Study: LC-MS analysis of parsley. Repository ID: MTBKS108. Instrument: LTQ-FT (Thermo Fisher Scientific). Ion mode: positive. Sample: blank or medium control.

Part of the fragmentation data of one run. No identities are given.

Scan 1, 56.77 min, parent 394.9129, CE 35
ProductMz | Height (%)
133.1670 | 2
179.2077 | 3
200.8745 | 4
209.0315 | 3
249.0762 | 9
255.0868 | 3
294.9501 | 3
300.1752 | 3
323.2485 | 7
328.6603 | 4
348.3782 | 3
349.4029 | 4
354.0874 | 5
366.3368 | 5
376.4364 | 28
377.2374 | 100
387.7584 | 3
393.2328 | 3

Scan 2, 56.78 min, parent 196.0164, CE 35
ProductMz | Height (%)
88.9579 | 3
109.9593 | 4
133.0348 | 5
135.0052 | 3
138.0292 | 76
139.1089 | 18
149.1217 | 3
151.1546 | 6
151.9658 | 10
154.9462 | 100
161.1519 | 4
163.0061 | 5
167.1299 | 5
173.0535 | 3
177.0993 | 5
178.1664 | 5
179.0396 | 4
184.0535 | 10

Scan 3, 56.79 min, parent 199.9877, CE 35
ProductMz | Height (%)
97.0241 | 2
158.8606 | 100

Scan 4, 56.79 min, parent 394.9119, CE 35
ProductMz | Height (%)
145.0803 | 6
239.1915 | 7
253.2622 | 3
263.2438 | 4
265.0674 | 8
283.1207 | 4
307.2819 | 7
318.0733 | 4
323.2181 | 8
335.3188 | 3
339.3266 | 3
348.8749 | 3
359.1740 | 4
365.0479 | 3
376.3380 | 35
377.2938 | 100
379.1933 | 5
386.2137 | 3

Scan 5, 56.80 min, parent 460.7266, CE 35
ProductMz | Height (%)
263.0978 | 15
276.9542 | 13
320.3913 | 12
339.1275 | 9
348.7583 | 16
355.1083 | 8
399.3719 | 9
405.7415 | 12
407.9606 | 29
419.1408 | 56
419.9679 | 24
425.1713 | 20
429.4432 | 12
435.9679 | 11
440.0304 | 31
442.1099 | 60
443.2073 | 100
443.9632 | 19

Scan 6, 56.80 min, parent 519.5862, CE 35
ProductMz | Height (%)
281.3134 | 61
283.1064 | 18
297.3254 | 19
431.1401 | 13
431.9617 | 11
441.2380 | 15
449.1281 | 16
471.9854 | 17
473.0944 | 26
474.1230 | 13
482.7739 | 26
498.5845 | 28
500.2756 | 41
501.0947 | 100
502.0544 | 38
502.9034 | 10
510.3735 | 14
515.3804 | 42

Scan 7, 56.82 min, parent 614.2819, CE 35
ProductMz | Height (%)
204.0937 | 24
442.2160 | 33
443.2266 | 27
464.3942 | 22
497.7805 | 28
523.9745 | 23
550.4174 | 44
557.5939 | 24
568.3193 | 54
572.8957 | 32
579.0156 | 22
582.4086 | 23
585.0313 | 33
586.7499 | 26
595.0743 | 42
596.1347 | 100
605.7916 | 22
611.2913 | 55

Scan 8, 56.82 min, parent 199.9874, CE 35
ProductMz | Height (%)
157.8135 | 2
158.8647 | 100

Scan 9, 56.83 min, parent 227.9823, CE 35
ProductMz | Height (%)
95.0363 | 3
186.9822 | 100
193.2208 | 3
200.0369 | 3
210.1567 | 7

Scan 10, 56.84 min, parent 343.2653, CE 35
ProductMz | Height (%)
268.8648 | 2
301.9041 | 11
307.3670 | 5
314.3806 | 38
315.3688 | 11
325.2888 | 100

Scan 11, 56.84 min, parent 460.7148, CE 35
ProductMz | Height (%)
194.8604 | 19
309.6761 | 12
389.2835 | 17
392.7755 | 17
397.2881 | 18
398.3431 | 37
401.4714 | 19
405.1866 | 16
414.0976 | 39
415.1284 | 22
419.0730 | 89
419.9836 | 34
422.4795 | 37
425.0685 | 16
436.1549 | 13
442.2348 | 100
443.0388 | 59
451.9755 | 42

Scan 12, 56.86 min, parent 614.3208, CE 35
ProductMz | Height (%)
324.3569 | 24
403.2449 | 13
499.0912 | 24
508.8146 | 11
555.9116 | 10
558.5904 | 12
563.0000 | 18
570.0166 | 19
570.9361 | 11
572.5757 | 18
576.2842 | 16
579.0317 | 19
583.6023 | 25
586.7772 | 31
596.1243 | 100
597.1158 | 16
604.8881 | 32
609.3585 | 12

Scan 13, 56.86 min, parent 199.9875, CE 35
ProductMz | Height (%)
158.8945 | 100

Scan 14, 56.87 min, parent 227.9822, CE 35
ProductMz | Height (%)
186.9497 | 100
210.0568 | 6

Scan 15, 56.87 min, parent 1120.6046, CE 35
ProductMz | Height (%)
778.1370 | 54
878.1995 | 100
971.8801 | 11
1021.6162 | 33
1038.4795 | 63
1075.6558 | 26
1077.5376 | 21
1103.4320 | 25

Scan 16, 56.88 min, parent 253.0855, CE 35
ProductMz | Height (%)
122.9942 | 9
129.0039 | 9
135.1340 | 8
151.0389 | 48
169.1987 | 8
175.0120 | 9
176.9840 | 13
178.2191 | 9
195.1807 | 12
197.1733 | 20
207.1414 | 21
209.0788 | 16
211.8423 | 34
217.1595 | 16
225.2235 | 27
229.8470 | 7
235.0617 | 100
238.1049 | 10

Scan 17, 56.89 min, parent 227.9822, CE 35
ProductMz | Height (%)
186.8585 | 100
210.0535 | 8

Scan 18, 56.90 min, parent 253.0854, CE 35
ProductMz | Height (%)
105.0563 | 6
121.0803 | 12
123.0926 | 9
133.0740 | 12
150.9142 | 40
175.0646 | 6
177.0502 | 6
192.9881 | 8
195.1129 | 19
197.1693 | 11
209.1477 | 14
211.2457 | 7
212.0832 | 14
217.2025 | 18
221.2227 | 7
225.1207 | 24
235.1241 | 100
238.1819 | 20

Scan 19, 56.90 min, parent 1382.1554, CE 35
ProductMz | Height (%)
1382.4875 | 100

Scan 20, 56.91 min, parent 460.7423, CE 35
ProductMz | Height (%)
211.0311 | 12
221.1449 | 12
258.2092 | 11
283.3472 | 19
288.8643 | 14
338.3761 | 10
397.1298 | 12
400.2655 | 9
403.0883 | 20
414.1216 | 32
415.2700 | 36
416.7229 | 24
419.1544 | 75
437.1898 | 10
441.3340 | 12
442.1470 | 76
443.1337 | 100
443.7929 | 9

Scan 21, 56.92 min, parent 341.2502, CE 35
ProductMz | Height (%)
121.0626 | 3
149.1232 | 3
160.8710 | 3
189.1052 | 2
205.2146 | 2
227.0568 | 2
245.1302 | 2
247.1426 | 6
283.2524 | 2
300.0000 | 3
305.1458 | 3
312.3625 | 7
323.2423 | 100

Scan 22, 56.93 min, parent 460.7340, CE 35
ProductMz | Height (%)
161.0077 | 17
271.1552 | 12
307.0432 | 15
309.3845 | 27
355.3964 | 16
362.3832 | 16
372.2564 | 13
390.0692 | 11
402.2296 | 14
406.6840 | 11
413.7559 | 16
418.0326 | 10
419.1526 | 63
420.0870 | 32
424.4988 | 16
442.0740 | 34
442.9372 | 100
450.9835 | 17

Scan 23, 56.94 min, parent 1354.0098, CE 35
ProductMz | Height (%)
1281.8843 | 73
1306.9951 | 30
1309.0557 | 100
1325.5439 | 68
1336.4242 | 49

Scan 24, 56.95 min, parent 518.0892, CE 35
ProductMz | Height (%)
322.3798 | 22
344.3854 | 30
397.8025 | 58
431.4227 | 21
471.9641 | 91
477.2519 | 32
478.0385 | 26
482.0357 | 39
483.2645 | 44
489.2454 | 39
493.0618 | 38
499.5728 | 92
500.3766 | 100
501.9553 | 49
508.9789 | 47
509.7032 | 30
512.9955 | 79
518.0911 | 80

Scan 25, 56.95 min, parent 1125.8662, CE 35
ProductMz | Height (%)
848.7577 | 60
1047.0139 | 100
1089.9042 | 59
1095.9113 | 20
1108.1271 | 68
1117.8359 | 65

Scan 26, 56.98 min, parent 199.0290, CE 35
ProductMz | Height (%)
69.0378 | 16
71.9931 | 7
78.9937 | 7
80.9029 | 14
83.0673 | 28
85.9894 | 5
93.0528 | 11
95.0416 | 14
97.0619 | 26
100.1183 | 12
107.0433 | 16
111.0228 | 14
114.1468 | 8
121.0287 | 15
128.1045 | 5
158.0094 | 100
180.1169 | 6
181.1571 | 10

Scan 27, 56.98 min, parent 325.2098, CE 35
ProductMz | Height (%)
211.9904 | 4
213.1717 | 2
268.1562 | 67
269.2259 | 100
306.6757 | 4
307.3239 | 11

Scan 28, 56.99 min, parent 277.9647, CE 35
ProductMz | Height (%)
123.1407 | 7
133.0586 | 6
143.0277 | 7
148.8636 | 8
197.1989 | 7
203.1213 | 6
217.1764 | 23
231.2319 | 19
232.2550 | 10
235.1029 | 100
235.9905 | 25
236.9651 | 86
249.9175 | 9
254.8392 | 7
259.1606 | 25
260.2493 | 43
263.1645 | 7
268.9659 | 6

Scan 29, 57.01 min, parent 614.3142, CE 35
ProductMz | Height (%)
251.2973 | 17
305.8118 | 12
345.3163 | 17
436.8070 | 12
459.0986 | 21
468.0311 | 14
561.0367 | 21
568.3159 | 56
570.0660 | 10
572.7253 | 24
577.9897 | 15
579.6296 | 10
580.6451 | 13
586.8774 | 8
591.3784 | 11
592.1131 | 15
596.0893 | 100
596.7687 | 48

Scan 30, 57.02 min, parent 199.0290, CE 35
ProductMz | Height (%)
69.0283 | 11
72.0380 | 6
78.9301 | 6
80.9928 | 15
83.0222 | 30
93.0407 | 12
94.9427 | 16
96.9738 | 27
100.0437 | 8
107.0225 | 16
111.0156 | 11
114.1117 | 9
121.0842 | 19
125.1351 | 7
128.0811 | 7
157.8996 | 100
163.1113 | 5
181.1560 | 7

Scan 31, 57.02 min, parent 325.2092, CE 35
ProductMz | Height (%)
212.1744 | 4
213.0672 | 2
268.1830 | 99
269.2584 | 100
307.2501 | 8

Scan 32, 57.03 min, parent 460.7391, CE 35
ProductMz | Height (%)
275.2086 | 9
310.3311 | 25
313.3122 | 11
332.9904 | 12
335.7380 | 25
364.3756 | 19
399.1298 | 10
414.2085 | 14
416.0502 | 6
419.3777 | 30
420.2952 | 11
424.2342 | 24
425.1733 | 13
431.0881 | 9
441.1368 | 8
442.1432 | 60
443.1212 | 100
444.0058 | 7

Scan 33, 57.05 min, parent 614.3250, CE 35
ProductMz | Height (%)
199.1411 | 51
251.2304 | 23
302.2256 | 27
313.2319 | 22
323.3120 | 46
361.7529 | 28
371.4061 | 28
437.9574 | 43
462.7545 | 30
470.0609 | 25
482.3391 | 33
498.4221 | 64
532.1158 | 35
554.4184 | 35
567.8845 | 74
571.1713 | 44
596.2553 | 84
597.3096 | 100

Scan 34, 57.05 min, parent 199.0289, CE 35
ProductMz | Height (%)
69.0567 | 13
72.0032 | 9
78.9632 | 6
80.9204 | 16
83.0467 | 30
85.9316 | 6
92.9914 | 16
95.0793 | 16
96.9605 | 32
100.0123 | 11
107.0129 | 16
111.1024 | 14
114.1091 | 11
121.0231 | 20
125.1474 | 6
128.0798 | 7
157.9008 | 100
181.1378 | 11

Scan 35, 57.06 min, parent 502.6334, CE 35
ProductMz | Height (%)
273.0073 | 13
325.3993 | 9
390.3108 | 14
411.4714 | 43
428.3299 | 8
440.7651 | 14
443.4451 | 25
456.7821 | 46
458.4253 | 23
461.8990 | 30
465.2787 | 13
476.8454 | 19
484.4326 | 100
485.1458 | 80
485.8374 | 45
489.8718 | 45
490.7118 | 23
493.7670 | 51

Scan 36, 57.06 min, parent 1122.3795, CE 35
ProductMz | Height (%)
434.2741 | 4
566.1697 | 3
678.3389 | 3
766.0768 | 12
767.3384 | 7
776.1415 | 6
778.1403 | 40
779.1545 | 10
790.2728 | 20
878.1541 | 23
878.9095 | 4
890.1682 | 43
891.3131 | 6
990.1235 | 100
991.2670 | 24
1084.6509 | 4
1104.0554 | 5
1117.2048 | 3

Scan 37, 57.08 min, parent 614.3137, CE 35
ProductMz | Height (%)
223.8310 | 6
283.2640 | 8
286.9911 | 5
308.9899 | 9
376.3816 | 4
399.0670 | 15
464.3483 | 4
498.2687 | 7
509.6651 | 8
534.2774 | 4
567.7473 | 7
576.4302 | 8
577.8146 | 28
579.1155 | 9
585.6885 | 10
595.7095 | 100
596.5676 | 19
599.1409 | 4

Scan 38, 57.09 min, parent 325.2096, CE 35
ProductMz | Height (%)
268.1673 | 66
269.1487 | 100
307.2097 | 8

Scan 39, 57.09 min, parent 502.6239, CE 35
ProductMz | Height (%)
306.3107 | 20
307.9456 | 25
320.9270 | 15
373.9176 | 16
393.0293 | 32
406.0889 | 17
426.7173 | 23
438.4281 | 28
441.7528 | 15
448.0103 | 18
456.0181 | 21
457.2306 | 19
461.2292 | 29
466.3107 | 21
474.9765 | 21
482.0020 | 20
484.2339 | 100
485.2635 | 78

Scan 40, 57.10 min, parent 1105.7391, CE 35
ProductMz | Height (%)
767.4430 | 51
1058.1268 | 100

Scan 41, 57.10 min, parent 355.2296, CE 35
ProductMz | Height (%)
266.9820 | 2
313.8969 | 41
326.3995 | 100
334.1708 | 4
337.2635 | 71

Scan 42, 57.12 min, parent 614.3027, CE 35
ProductMz | Height (%)
206.2106 | 9
349.3706 | 5
371.3977 | 8
429.3981 | 5
463.4044 | 9
500.4566 | 12
525.7993 | 6
527.4225 | 13
554.1683 | 9
567.8022 | 17
569.8831 | 8
570.8929 | 5
577.7233 | 10
583.5677 | 10
596.1687 | 100
597.2060 | 7
611.2766 | 18
612.6154 | 11

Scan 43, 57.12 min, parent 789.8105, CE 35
ProductMz | Height (%)
460.9490 | 12
466.2427 | 55
523.2092 | 18
555.8024 | 19
672.6698 | 10
702.0561 | 11
705.2072 | 31
732.3200 | 11
743.0742 | 9
750.9800 | 67
762.7144 | 80
763.7309 | 18
770.3481 | 13
771.3282 | 100
785.6898 | 83
789.8150 | 11

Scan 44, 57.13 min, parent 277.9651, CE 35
ProductMz | Height (%)
122.9915 | 4
146.9649 | 4
153.1517 | 4
175.1432 | 5
206.1837 | 13
214.2553 | 4
232.1513 | 7
233.2519 | 21
234.1842 | 4
235.1978 | 100
237.0846 | 81
241.2066 | 4
248.0104 | 5
255.0648 | 18
257.2870 | 6
259.1290 | 35
260.2028 | 31
261.2041 | 12

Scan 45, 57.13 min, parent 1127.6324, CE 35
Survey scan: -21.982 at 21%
ProductMz | Height (%)
959.8374 | 72
997.2930 | 23
1084.6255 | 100
1091.1925 | 35
1109.6895 | 38
1112.2784 | 28

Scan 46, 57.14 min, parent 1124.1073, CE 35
ProductMz | Height (%)
633.9739 | 92
780.0121 | 74
791.1866 | 74
891.9948 | 75
990.0432 | 82
991.3981 | 22
992.2209 | 100
1054.1349 | 61
1086.1865 | 44
1088.8596 | 24

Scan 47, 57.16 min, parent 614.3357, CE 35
ProductMz | Height (%)
315.2802 | 18
330.3389 | 18
415.3220 | 23
421.1569 | 23
452.9554 | 19
516.6849 | 17
520.9493 | 18
522.4830 | 23
548.0281 | 22
568.1083 | 48
568.7798 | 16
573.0040 | 72
577.8204 | 26
584.3290 | 17
585.7549 | 16
591.2864 | 40
596.4923 | 100
597.3613 | 46

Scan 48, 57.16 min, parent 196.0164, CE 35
ProductMz | Height (%)
88.9828 | 4
110.0605 | 2
133.0370 | 3
137.9773 | 100
139.1195 | 19
151.8988 | 7
153.1217 | 2
154.9395 | 100
160.9811 | 4
169.8879 | 3
172.8210 | 4
177.1380 | 6
178.1254 | 12
181.1418 | 2
184.2296 | 13

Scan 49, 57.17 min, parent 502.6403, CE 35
ProductMz | Height (%)
216.0145 | 9
264.2707 | 9
311.3073 | 19
339.2617 | 17
378.8615 | 12
406.0041 | 10
431.3426 | 11
448.8464 | 26
458.7846 | 20
461.6589 | 15
466.9841 | 9
472.0372 | 14
474.2615 | 27
481.6918 | 47
483.2143 | 27
484.0317 | 34
484.9299 | 100
485.7071 | 21

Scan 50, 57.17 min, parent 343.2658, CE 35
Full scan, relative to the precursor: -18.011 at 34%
ProductMz | Height (%)
296.6968 | 4
301.9232 | 6
307.2430 | 3
314.3741 | 34
325.3318 | 100

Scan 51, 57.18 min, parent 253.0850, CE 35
ProductMz | Height (%)
123.1089 | 9
136.9736 | 4
151.0787 | 37
165.1392 | 5
166.9978 | 5
177.1261 | 5
193.1482 | 11
195.1478 | 16
197.1853 | 28
206.9678 | 7
211.1632 | 10
211.9948 | 14
217.1649 | 13
225.2806 | 28
235.1495 | 100
236.2764 | 5
238.1069 | 10
239.0816 | 8

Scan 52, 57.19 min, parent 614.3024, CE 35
ProductMz | Height (%)
310.6846 | 8
321.1003 | 8
383.3154 | 10
448.4036 | 8
474.7449 | 17
491.4603 | 16
492.5530 | 34
541.8084 | 14
544.4939 | 10
567.7263 | 23
569.1813 | 7
577.5851 | 22
578.3683 | 27
586.5491 | 20
595.6712 | 32
596.3895 | 100
600.1534 | 9
607.0480 | 18

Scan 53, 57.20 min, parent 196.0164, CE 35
ProductMz | Height (%)
89.0030 | 3
109.9839 | 3
122.1488 | 3
138.0680 | 91
139.0997 | 14
149.1060 | 3
152.0005 | 11
153.0785 | 2
154.9937 | 100
163.1436 | 2
167.0768 | 3
167.8034 | 3
172.9951 | 6
177.1557 | 6
178.1711 | 7

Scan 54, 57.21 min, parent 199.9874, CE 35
ProductMz | Height (%)
98.0815 | 2
158.8407 | 100

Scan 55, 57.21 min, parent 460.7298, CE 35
ProductMz | Height (%)
208.9888 | 17
310.3441 | 27
328.1909 | 14
362.1384 | 8
378.7997 | 10
390.0290 | 9
397.7288 | 29
414.1225 | 13
416.8391 | 27
419.1508 | 100
420.0262 | 14
424.4531 | 13
425.1386 | 8
427.3503 | 17
438.4497 | 18
439.2610 | 14
442.3583 | 72
443.4254 | 64

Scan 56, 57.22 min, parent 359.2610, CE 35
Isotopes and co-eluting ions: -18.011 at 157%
ProductMz | Height (%)
165.0824 | 4
202.1536 | 3
204.8647 | 6
245.0741 | 7
263.2683 | 3
286.7811 | 5
295.2391 | 4
296.3369 | 12
298.2166 | 3
299.1214 | 3
312.2272 | 8
313.2570 | 10
316.1029 | 3
318.2128 | 9
323.2821 | 20
339.2965 | 6
341.4207 | 100
342.1341 | 4

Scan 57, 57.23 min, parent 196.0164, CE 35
ProductMz | Height (%)
88.9200 | 3
93.0869 | 2
95.1123 | 2
96.9492 | 3
110.0778 | 3
136.0079 | 2
138.0264 | 99
139.0748 | 15
151.1781 | 5
151.9548 | 15
154.8216 | 100
163.0504 | 2
168.2027 | 2
177.1350 | 6
178.0649 | 11
179.0530 | 2

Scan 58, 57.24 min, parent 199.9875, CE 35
ProductMz | Height (%)
158.8970 | 100

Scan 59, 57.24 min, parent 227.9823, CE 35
ProductMz | Height (%)
186.8544 | 100
204.2059 | 2
210.0726 | 10
211.1596 | 4

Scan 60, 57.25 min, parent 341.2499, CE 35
ProductMz | Height (%)
135.0497 | 2
151.1301 | 2
245.2275 | 3
247.2469 | 7
294.8613 | 3
300.0617 | 5
305.2491 | 4
323.3303 | 100

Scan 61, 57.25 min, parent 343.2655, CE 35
ProductMz | Height (%)
247.3087 | 4
307.3786 | 3
314.3457 | 28
319.9959 | 2
325.3243 | 100

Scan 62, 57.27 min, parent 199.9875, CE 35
ProductMz | Height (%)
157.8130 | 3
158.9184 | 100

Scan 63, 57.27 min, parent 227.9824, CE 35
ProductMz | Height (%)
186.9181 | 100
191.9046 | 3
207.2148 | 4
210.2394 | 4
211.2087 | 2

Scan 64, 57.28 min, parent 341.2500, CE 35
ProductMz | Height (%)
121.1420 | 4
161.1319 | 2
223.1080 | 2
247.3068 | 6
296.3216 | 3
297.1650 | 2
299.3656 | 4
299.9879 | 4
305.2886 | 4
313.3867 | 2
322.3103 | 6
323.2719 | 100

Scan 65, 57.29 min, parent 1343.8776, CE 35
ProductMz | Height (%)
988.7156 | 15
1263.4668 | 41
1321.2238 | 100
1328.2227 | 27

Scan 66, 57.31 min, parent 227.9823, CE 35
ProductMz | Height (%)
186.9756 | 100
210.1432 | 6

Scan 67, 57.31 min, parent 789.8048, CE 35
ProductMz | Height (%)
348.0491 | 9
633.9484 | 21
687.3282 | 29
688.6214 | 100
744.8130 | 20
760.2082 | 49
762.8144 | 34
771.4728 | 35
772.1384 | 26

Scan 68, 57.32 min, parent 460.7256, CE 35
ProductMz | Height (%)
251.0135 | 16
310.3512 | 35
311.3437 | 12
319.3842 | 10
368.9048 | 16
396.3603 | 13
397.4181 | 19
399.9292 | 19
414.2443 | 38
415.3522 | 12
419.0945 | 49
424.1323 | 20
425.1808 | 15
427.1597 | 13
438.0717 | 14
442.3155 | 100
443.2235 | 52
451.2584 | 10

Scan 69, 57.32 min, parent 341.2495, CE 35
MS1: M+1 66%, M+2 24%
ProductMz | Height (%)
109.0074 | 3
134.9399 | 3
247.1873 | 2
281.2251 | 2
299.7341 | 6
305.3119 | 3
323.2224 | 100

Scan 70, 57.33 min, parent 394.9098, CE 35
ProductMz | Height (%)
119.9864 | 3
214.8898 | 3
233.2332 | 5
307.3127 | 8
312.1732 | 5
321.3654 | 4
334.2507 | 3
338.8148 | 9
348.4280 | 5
349.1693 | 4
352.2517 | 6
353.9826 | 5
358.1304 | 6
359.1088 | 8
375.0905 | 4
376.4651 | 48
377.2913 | 100
379.1300 | 3

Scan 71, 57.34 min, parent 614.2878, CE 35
ProductMz | Height (%)
283.2747 | 37
339.3493 | 49
345.3048 | 23
419.4726 | 19
458.4266 | 19
459.2757 | 15
481.2232 | 23
511.0181 | 19
567.4679 | 21
568.1497 | 26
572.3015 | 17
585.6035 | 32
591.5212 | 33
594.8842 | 16
595.6807 | 100
596.4954 | 74
597.3909 | 18
599.8362 | 25

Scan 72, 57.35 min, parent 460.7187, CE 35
ProductMz | Height (%)
287.2069 | 11
310.2097 | 21
319.1419 | 9
343.2004 | 7
365.0759 | 9
381.6570 | 7
397.3034 | 16
401.4557 | 9
413.4416 | 11
414.3167 | 23
419.1788 | 48
424.9815 | 22
432.2827 | 11
433.4611 | 7
437.2194 | 20
437.8823 | 14
442.2625 | 100
443.2383 | 48

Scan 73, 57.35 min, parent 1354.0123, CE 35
ProductMz | Height (%)
1245.6522 | 87
1311.7095 | 100

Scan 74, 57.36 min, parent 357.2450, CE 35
ProductMz | Height (%)
202.2460 | 2
241.1115 | 4
245.2473 | 4
263.2926 | 2
268.8131 | 3
310.8731 | 4
312.0208 | 3
315.8183 | 11
320.2961 | 2
321.3322 | 9
326.0405 | 2
334.1543 | 4
339.3284 | 100
340.2329 | 5
